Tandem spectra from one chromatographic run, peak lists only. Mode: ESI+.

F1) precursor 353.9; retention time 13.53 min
mass/charge	intensity
135.1	48
170.0	61
204.9	50
212.9	61
226.4	61
258.9	51
259.9	58
261.0	58
261.9	58
263.9	51
264.9	64
268.9	56
274.9	82
276.9	100
291.9	51
292.9	48
292.9	51
294.9	72
295.7	71
295.9	72
297.4	59
298.9	68
302.9	60
305.7	60
311.4	64
312.4	58
312.5	70
312.9	68
313.4	57
318.4	50
322.9	48
329.9	53
330.4	51
334.9	71
338.9	56
349.8	73

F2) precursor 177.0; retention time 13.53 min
mass/charge	intensity
93.0	34
111.0	30
111.1	20
113.0	30
114.9	19
116.9	24
121.0	23
123.1	29
131.0	24
132.9	30
132.9	11
133.0	36
134.9	40
135.0	33
135.1	15
136.0	37
138.9	22
140.0	30
141.0	20
142.9	13
146.1	32
149.1	35
150.9	47
152.0	29
157.0	100
158.0	24
159.0	38
159.1	38
164.0	35
168.9	32
171.0	36
175.0	29
177.0	32

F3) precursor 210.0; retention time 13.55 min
mass/charge	intensity
100.9	36
116.9	87
120.1	23
121.0	42
122.9	35
125.0	61
127.0	51
134.0	53
137.0	30
139.0	52
141.0	100
142.0	55
143.0	55
150.9	39
151.0	27
153.0	37
159.0	48
160.9	32
161.9	30
162.0	39
163.9	35
168.9	68
171.0	47
176.0	39
176.9	28
177.0	98
178.9	67
186.9	39
187.0	39
191.0	40
191.9	32
193.9	34
194.9	65
195.0	47
195.9	34
209.9	61

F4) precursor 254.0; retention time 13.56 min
mass/charge	intensity
105.0	55
115.8	77
125.9	55
140.9	51
146.9	53
155.9	45
158.9	46
160.9	69
168.9	53
171.9	60
176.4	57
182.9	53
185.9	46
189.9	55
193.9	56
194.9	59
195.9	57
197.9	55
198.9	95
199.4	52
203.9	55
208.4	50
212.9	58
213.4	51
215.1	50
216.9	49
218.9	46
222.9	67
227.0	60
227.9	48
229.0	47
234.9	87
236.0	60
236.9	68
239.9	100
240.9	56

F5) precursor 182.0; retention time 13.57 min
mass/charge	intensity
96.9	17
98.0	21
100.0	27
102.0	25
104.0	19
105.0	26
105.1	29
108.1	29
110.0	18
116.0	17
116.9	48
123.0	66
125.0	22
134.0	29
134.9	26
137.0	19
137.9	24
139.0	19
140.0	24
141.0	100
143.1	20
147.0	26
157.0	24
159.0	32
160.0	23
160.9	33
168.9	19
171.0	31
173.0	29
175.0	23
177.0	53
177.9	25
178.0	20
178.0	29
179.0	29
182.0	21

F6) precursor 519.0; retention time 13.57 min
mass/charge	intensity
129.1	51
335.2	47
378.2	50
392.8	68
394.5	49
395.5	100
396.8	44
398.8	46
404.5	67
408.0	45
416.8	42
418.3	46
424.5	49
427.8	65
431.8	50
432.8	45
432.9	50
434.9	43
436.5	54
440.8	45
443.0	55
443.1	43
447.3	56
448.9	46
451.5	45
452.9	42
453.3	42
453.8	44
456.8	52
473.8	47
479.8	43
480.5	93
485.8	42
498.5	81
503.2	58
510.0	55

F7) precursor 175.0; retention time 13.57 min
mass/charge	intensity
104.0	29
107.9	41
111.0	20
111.1	13
116.9	27
118.0	44
118.9	27
121.0	36
122.0	37
122.9	44
132.1	42
134.9	25
139.0	100
139.0	35
141.0	29
141.0	17
143.9	34
147.1	43
153.0	23
155.0	31
155.0	24
157.0	65
158.0	34
159.0	31
160.1	14
164.9	39
174.9	15
175.0	56

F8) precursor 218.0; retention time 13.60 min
mass/charge	intensity
98.0	51
115.0	54
125.9	68
133.0	54
134.9	79
136.9	74
141.0	48
146.1	60
149.0	49
152.0	58
153.0	46
154.9	64
159.0	55
159.1	46
163.1	50
163.5	49
167.4	45
172.4	61
173.5	46
174.9	58
175.0	58
178.9	69
181.5	52
182.0	60
183.0	57
183.4	69
185.9	55
188.5	51
191.9	53
192.9	50
194.5	57
200.0	100
200.2	59
201.5	58
201.9	60
214.9	47

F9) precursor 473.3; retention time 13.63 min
mass/charge	intensity
200.1	100
203.1	40
215.9	44
243.1	31
269.1	41
270.1	44
281.1	35
294.9	41
324.2	32
330.9	37
332.1	35
337.3	35
337.8	40
337.9	35
338.8	57
338.9	49
355.4	53
355.8	50
357.9	46
372.8	46
374.4	50
383.3	42
389.9	100
391.3	61
398.3	44
405.5	40
408.3	50
408.9	31
409.9	59
412.9	34
414.8	30
416.4	41
433.0	42
439.8	46
451.2	31
473.3	94

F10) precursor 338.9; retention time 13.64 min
mass/charge	intensity
107.1	43
135.0	41
135.6	54
171.0	51
172.9	44
194.9	41
198.9	38
211.1	40
218.9	42
224.9	48
234.9	39
242.9	49
245.9	41
247.9	38
249.9	49
251.9	49
252.8	46
255.9	41
258.9	100
263.9	43
266.9	41
271.9	58
276.9	41
281.2	48
282.4	38
288.9	42
290.9	51
292.9	41
294.9	57
296.4	46
296.9	49
300.9	43
301.5	67
309.9	45
311.2	43
322.9	44

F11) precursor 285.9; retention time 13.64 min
mass/charge	intensity
170.9	43
177.4	55
179.9	52
185.9	53
187.0	68
196.9	55
198.9	100
201.9	56
204.5	55
206.9	55
213.9	45
214.9	93
215.9	64
221.9	43
222.5	50
223.0	51
224.9	49
225.9	50
226.9	83
227.9	48
234.9	52
235.9	50
236.9	68
237.9	48
237.9	47
240.4	45
242.9	52
245.9	42
249.9	45
250.0	50
258.9	68
261.9	43
262.9	48
270.4	62
270.9	69
271.4	46

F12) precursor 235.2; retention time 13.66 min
mass/charge	intensity
105.9	63
134.1	47
134.9	66
140.9	59
142.4	46
146.0	54
146.9	57
150.9	51
153.0	55
160.0	48
161.0	100
162.0	53
167.0	52
167.9	59
168.9	89
170.9	90
171.0	45
175.5	50
178.9	58
182.9	73
183.4	55
184.4	42
186.9	66
190.9	42
191.9	51
193.0	61
194.9	47
196.9	52
198.9	44
198.9	52
200.9	42
203.0	54
212.9	47
216.9	41
218.9	74
222.9	42

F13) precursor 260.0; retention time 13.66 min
mass/charge	intensity
98.0	17
116.9	20
134.0	22
134.9	16
144.9	17
155.9	15
169.0	14
174.0	23
180.4	14
180.9	16
181.9	17
183.0	14
183.9	19
185.4	14
198.9	44
199.9	14
200.9	90
201.9	28
203.1	18
206.9	15
211.0	18
212.9	17
214.9	17
216.9	15
218.9	48
220.9	18
230.9	18
234.9	40
237.0	100
237.9	19
238.0	25
238.9	23
243.9	19
248.9	16
255.0	48
256.9	17

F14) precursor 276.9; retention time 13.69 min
mass/charge	intensity
101.9	38
116.9	39
131.0	36
153.0	39
162.9	36
167.9	67
168.4	36
174.4	44
179.9	41
180.9	54
181.4	39
185.9	38
186.9	39
188.9	41
198.9	95
199.9	39
212.9	41
214.9	44
216.9	74
219.0	36
219.5	36
219.9	46
221.9	49
225.9	42
231.4	39
235.0	100
235.9	36
236.0	45
237.0	47
238.9	47
240.9	39
241.4	36
246.9	36
249.9	41
252.9	39
259.2	39

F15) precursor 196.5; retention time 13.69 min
mass/charge	intensity
99.0	14
101.9	19
107.0	24
114.0	12
114.9	12
116.0	12
116.9	14
121.0	13
126.0	15
133.0	17
134.9	13
135.9	17
136.9	33
139.0	36
139.9	12
143.9	19
144.9	12
145.5	15
145.9	15
147.0	13
152.4	19
153.0	13
154.9	11
157.0	83
162.0	17
164.0	19
167.5	19
170.1	11
171.0	15
172.0	13
175.0	100
176.0	13
178.0	13
190.9	13
193.0	13
194.9	17

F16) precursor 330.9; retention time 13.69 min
mass/charge	intensity
118.9	57
119.0	49
134.9	100
155.0	52
171.0	54
174.9	50
210.9	56
223.0	50
224.9	68
225.9	53
226.9	51
230.9	63
234.6	58
238.9	56
239.9	58
240.9	56
243.9	56
245.9	64
246.0	59
247.9	55
251.9	65
253.9	57
255.4	59
257.1	58
260.9	56
264.4	66
264.7	59
267.9	54
270.4	54
280.9	58
288.9	90
290.9	74
294.9	50
298.9	56
313.9	50
314.9	51

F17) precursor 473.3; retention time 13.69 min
mass/charge	intensity
200.1	34
202.1	18
226.9	20
268.1	18
304.9	25
305.9	16
314.9	16
319.1	23
321.9	18
326.4	25
329.9	17
337.4	23
337.8	20
357.2	32
368.8	19
369.9	22
370.4	16
370.9	18
371.9	17
376.9	20
379.7	25
392.8	18
397.0	21
398.8	20
402.7	17
402.8	15
402.9	15
406.3	16
413.3	29
414.8	20
422.9	22
426.3	23
429.3	22
429.9	17
430.9	30
473.3	100

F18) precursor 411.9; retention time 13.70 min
mass/charge	intensity
192.9	41
207.1	35
230.9	31
276.9	47
277.4	33
285.8	33
287.8	28
290.3	30
300.8	28
302.9	28
309.2	33
311.9	31
316.9	54
319.9	29
321.9	35
327.4	42
327.8	35
329.4	35
331.4	38
334.9	51
335.9	63
342.4	30
349.9	34
349.9	29
350.9	90
351.9	32
352.9	100
354.9	33
357.3	33
364.4	45
369.9	32
370.9	84
372.9	30
379.8	35
386.8	44
386.9	33

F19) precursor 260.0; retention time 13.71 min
mass/charge	intensity
85.0	11
102.0	13
102.0	13
121.0	13
128.9	13
132.0	12
134.0	12
134.9	19
148.4	12
171.9	13
172.9	13
173.9	12
182.9	11
194.9	12
196.9	11
198.9	34
200.0	11
200.9	50
201.9	12
206.9	13
208.4	12
215.9	14
216.9	24
218.9	30
220.9	11
234.9	12
236.1	12
236.9	100
237.9	11
239.9	12
242.9	12
243.0	11
247.4	11
253.0	18
253.9	11
255.0	36

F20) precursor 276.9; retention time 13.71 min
mass/charge	intensity
98.0	44
107.1	46
134.9	44
144.9	53
155.0	42
158.9	49
167.9	46
168.9	64
178.9	51
180.0	41
183.9	64
185.9	58
186.4	46
194.9	41
198.9	51
199.4	43
206.9	46
208.0	42
216.9	55
218.9	78
222.1	51
222.9	49
225.9	51
230.9	61
231.0	52
231.9	100
235.0	70
236.9	57
240.9	43
242.9	58
249.9	54
250.0	45
251.9	43
253.0	47
255.0	42
260.9	49

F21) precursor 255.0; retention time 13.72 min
mass/charge	intensity
112.0	45
116.9	42
118.0	48
119.0	41
158.9	81
161.0	52
162.9	43
170.9	49
182.9	47
193.9	43
194.0	43
195.9	61
200.9	42
203.9	76
204.9	49
204.9	46
205.0	45
206.4	43
209.1	41
211.1	48
212.9	47
215.9	46
217.9	44
218.9	73
219.9	41
221.9	81
223.9	46
230.9	48
232.9	47
233.0	54
234.9	44
236.9	44
238.9	84
239.9	100
241.0	44
252.9	52

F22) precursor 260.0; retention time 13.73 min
mass/charge	intensity
58.6	10
102.0	10
132.9	11
143.9	14
144.0	12
147.0	14
161.0	13
162.9	11
170.9	13
179.5	13
195.9	11
196.1	11
196.9	11
196.9	12
197.4	13
198.9	18
200.5	12
200.9	100
201.9	13
203.9	13
206.9	12
212.9	11
216.9	11
217.9	14
218.9	13
218.9	50
221.9	12
221.9	13
235.0	12
236.9	85
238.0	10
238.9	18
239.9	16
242.9	11
255.0	26
257.0	11

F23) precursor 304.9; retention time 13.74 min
mass/charge	intensity
160.0	27
169.0	28
187.0	30
198.9	31
201.0	29
201.9	36
204.9	23
205.9	37
207.4	36
208.0	29
219.4	36
221.9	27
224.9	24
227.4	36
227.9	100
228.9	27
233.9	23
234.9	30
236.9	40
239.9	28
244.9	24
245.9	61
246.9	27
247.9	23
248.4	39
249.9	29
252.9	24
253.4	26
259.9	32
262.9	37
263.9	57
263.9	32
264.9	24
265.9	25
278.9	23
289.9	32

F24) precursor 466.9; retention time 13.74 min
mass/charge	intensity
160.0	28
176.1	26
240.9	27
255.4	30
264.1	31
274.9	27
284.9	28
300.9	39
304.8	26
321.9	28
327.9	35
330.9	28
331.8	31
332.9	52
334.9	54
335.1	33
339.2	27
352.9	73
353.9	26
356.9	26
363.9	37
366.8	28
368.9	43
370.9	100
371.9	40
382.3	28
387.9	36
388.9	29
399.8	31
405.3	34
418.8	28
423.2	27
423.2	31
425.8	29
427.0	29
458.3	30

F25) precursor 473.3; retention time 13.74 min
mass/charge	intensity
306.9	29
331.2	23
353.9	18
356.9	27
357.9	25
370.9	21
372.8	23
374.9	20
375.4	25
388.9	26
390.4	33
392.9	27
394.8	22
395.4	24
396.3	25
397.9	20
398.3	18
398.8	18
399.0	21
401.9	19
402.2	27
402.9	18
405.9	19
405.9	20
409.8	20
412.8	19
413.3	29
415.4	18
417.2	20
426.0	23
426.9	22
429.8	22
438.9	20
444.8	18
447.8	18
473.3	100

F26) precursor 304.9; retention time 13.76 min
mass/charge	intensity
98.0	37
151.9	43
189.9	44
201.9	47
203.9	38
206.4	51
212.9	35
215.9	37
216.9	73
222.9	51
226.9	39
227.9	99
232.4	49
234.9	46
234.9	49
237.9	35
238.9	41
239.0	41
240.9	42
242.5	40
242.9	41
247.5	51
247.9	38
247.9	49
251.9	53
254.4	40
258.9	39
263.9	100
264.0	39
267.9	91
269.9	39
270.4	51
270.9	41
286.9	52
305.2	53
305.2	45

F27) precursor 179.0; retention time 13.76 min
mass/charge	intensity
99.9	50
105.1	39
108.1	33
111.0	22
116.9	39
118.9	46
121.0	25
123.0	100
124.5	13
132.9	35
134.9	34
134.9	45
136.9	36
137.1	34
139.0	53
141.0	47
141.3	15
144.1	16
145.0	43
149.0	55
151.0	20
152.5	46
153.0	48
157.0	33
159.0	84
161.2	30
164.0	53
171.0	37
175.0	25
176.9	20
177.0	76
178.9	48

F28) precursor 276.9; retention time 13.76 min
mass/charge	intensity
100.0	26
102.0	43
116.0	31
134.9	44
180.9	32
186.4	28
191.1	30
194.0	27
194.9	27
195.9	72
198.9	31
201.9	42
210.9	37
212.0	30
212.9	37
213.9	59
214.9	30
216.9	27
217.0	36
222.9	44
223.4	26
229.9	28
230.9	61
231.0	26
235.0	100
236.9	29
237.0	42
238.4	33
240.0	47
240.9	29
241.9	33
242.5	28
242.9	26
253.4	29
255.0	43
263.4	27

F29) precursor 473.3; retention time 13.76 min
mass/charge	intensity
134.0	14
194.9	14
200.1	24
202.1	14
203.1	16
274.4	13
288.8	14
289.9	16
300.8	16
302.1	20
312.9	14
324.9	18
326.0	15
330.4	12
334.9	12
341.4	17
342.8	17
349.6	21
365.9	12
366.4	18
376.4	20
378.9	17
381.9	14
381.9	16
395.8	13
398.8	14
407.8	12
413.2	14
413.8	17
420.2	16
421.5	15
429.8	14
433.9	15
455.8	19
467.3	13
473.3	100

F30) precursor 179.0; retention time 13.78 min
mass/charge	intensity
73.6	5
93.0	41
93.9	39
96.9	37
98.9	36
102.0	43
115.9	38
116.9	55
117.4	12
118.9	41
120.6	17
122.9	100
124.1	56
131.0	42
134.0	58
134.9	39
135.1	39
136.0	9
137.0	58
139.0	61
139.0	55
141.0	40
143.0	37
153.0	48
154.0	20
159.0	39
161.0	46
161.5	15
163.0	38
163.0	35
165.9	55
168.9	47
169.3	26
177.0	45
179.0	44

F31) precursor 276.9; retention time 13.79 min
mass/charge	intensity
85.0	44
98.0	36
102.0	38
134.9	100
153.0	43
156.4	39
170.4	36
170.9	79
171.9	39
182.9	35
183.9	96
184.9	39
191.5	38
192.9	43
194.9	62
198.9	66
203.0	38
211.9	36
212.9	61
214.9	37
216.9	40
216.9	37
217.9	39
224.9	36
230.9	45
235.0	86
236.9	41
240.0	37
244.9	38
248.9	38
252.9	41
254.1	46
259.0	41
260.9	48
262.9	45
264.4	41

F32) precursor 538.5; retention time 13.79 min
mass/charge	intensity
294.6	23
320.5	26
388.5	22
414.5	20
416.0	28
417.5	22
424.5	24
424.8	20
427.5	20
432.9	26
433.5	23
435.3	23
436.8	22
442.5	49
446.8	21
451.5	35
452.0	20
455.4	19
455.8	19
460.5	20
463.3	28
463.8	19
467.5	22
480.5	23
481.0	20
485.8	19
486.8	22
493.3	19
495.8	20
498.5	100
499.9	19
502.1	25
505.5	22
507.5	52
519.0	21
528.0	27

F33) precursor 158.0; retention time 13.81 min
mass/charge	intensity
89.0	28
98.0	36
98.0	21
104.0	21
107.0	31
110.0	22
114.5	31
116.0	31
116.0	24
116.9	31
117.0	21
118.0	25
120.9	26
123.0	24
123.0	26
125.0	20
125.1	31
126.0	26
127.0	22
129.0	41
129.0	20
134.0	100
134.5	28
134.9	39
135.0	23
135.9	22
139.0	20
143.0	33
143.5	34
144.0	23
144.5	27
145.0	29
145.5	27
150.9	22
153.0	23
154.0	21

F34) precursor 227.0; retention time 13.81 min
mass/charge	intensity
99.0	32
102.0	34
108.0	41
109.1	31
116.0	32
117.0	38
120.0	33
124.0	37
127.0	34
127.0	31
127.1	31
140.0	32
142.0	35
143.0	37
143.1	48
144.0	37
145.9	33
151.9	34
155.9	32
157.0	31
160.0	31
162.0	38
162.0	67
167.0	34
169.9	60
170.4	31
179.4	31
183.0	43
184.0	32
185.0	100
190.5	44
191.9	45
193.2	45
197.9	36
210.0	35
220.9	35

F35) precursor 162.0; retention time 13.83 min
mass/charge	intensity
89.0	32
98.0	42
99.0	37
100.9	34
102.0	41
104.0	30
107.0	38
116.9	32
118.1	37
119.0	37
120.0	28
120.5	11
120.5	18
120.9	39
125.0	42
125.5	39
134.9	30
135.1	100
137.0	34
139.0	33
140.0	37
143.0	38
148.1	28
157.0	30
159.0	35

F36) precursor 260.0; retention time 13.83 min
mass/charge	intensity
107.0	15
117.0	19
132.9	15
135.0	16
159.5	15
164.9	20
171.0	16
182.0	15
182.9	19
198.4	16
198.9	27
199.9	19
200.0	16
200.9	100
202.9	15
203.9	15
210.9	25
211.9	15
216.9	31
217.4	17
218.9	79
219.4	14
219.9	20
220.9	17
221.9	15
229.9	14
230.4	18
234.9	39
236.0	21
236.9	83
237.9	23
239.0	20
248.9	19
252.9	45
254.9	17
255.0	37

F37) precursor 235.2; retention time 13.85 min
mass/charge	intensity
114.0	51
114.9	44
126.0	48
126.1	47
131.0	47
140.4	53
141.1	44
146.9	54
150.9	46
153.1	44
159.0	45
159.9	50
160.9	93
162.0	86
164.0	44
168.9	71
169.9	56
175.0	45
175.0	43
176.9	49
177.9	47
178.9	49
180.0	53
183.9	43
184.5	46
185.9	48
194.9	55
198.9	83
200.9	59
201.0	100
201.4	43
204.4	44
212.0	49
214.9	45
216.9	97
234.9	47

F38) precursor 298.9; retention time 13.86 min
mass/charge	intensity
140.9	79
147.0	40
158.9	100
167.0	41
172.9	41
175.9	36
177.9	55
179.0	53
182.9	45
189.9	40
201.0	39
204.9	41
212.5	41
212.9	35
214.9	39
218.9	44
220.9	47
223.9	41
224.9	44
230.9	36
233.1	38
233.4	39
234.4	56
239.9	41
240.9	46
244.9	49
248.9	42
251.9	55
254.9	58
255.9	50
258.9	39
261.0	44
262.9	55
269.9	51
278.9	83
298.9	38

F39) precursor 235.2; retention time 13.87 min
mass/charge	intensity
98.0	40
99.0	45
102.0	50
114.0	38
136.9	44
140.9	42
141.0	39
149.9	40
159.4	44
165.9	47
165.9	43
167.4	40
168.9	60
170.9	45
171.0	100
173.9	41
177.0	63
177.9	40
181.0	42
184.4	49
186.9	42
191.9	74
193.0	48
193.9	75
194.5	40
194.9	43
198.9	40
200.9	42
201.0	51
203.9	49
213.9	52
216.9	71
224.0	47
226.9	55
230.9	83
234.9	65

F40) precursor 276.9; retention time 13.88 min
mass/charge	intensity
100.0	36
115.0	40
117.9	33
125.5	31
140.0	36
153.0	77
162.9	36
165.9	100
168.9	36
171.0	31
183.9	65
184.9	32
185.9	61
186.9	49
188.2	35
189.0	36
193.0	39
194.4	31
198.9	34
199.0	40
205.0	38
208.4	32
212.9	41
212.9	36
213.9	40
216.4	42
216.9	59
217.9	31
225.9	33
235.0	36
247.9	39
251.9	38
252.9	31
255.1	36
262.4	31
269.9	36

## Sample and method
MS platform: maXis
Study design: Mucus samples from cystic fibrosis patients (paired lung and sinus), non-CF sinusitis patients and healthy controls were profiled by LC-MS/MS. The design allows comparing sample site (lung vs sinus) within patients.
Sample: run type: blank
Study: CF sinusitis samples
Tags: cystic fibrosis, sinusitis, sputum
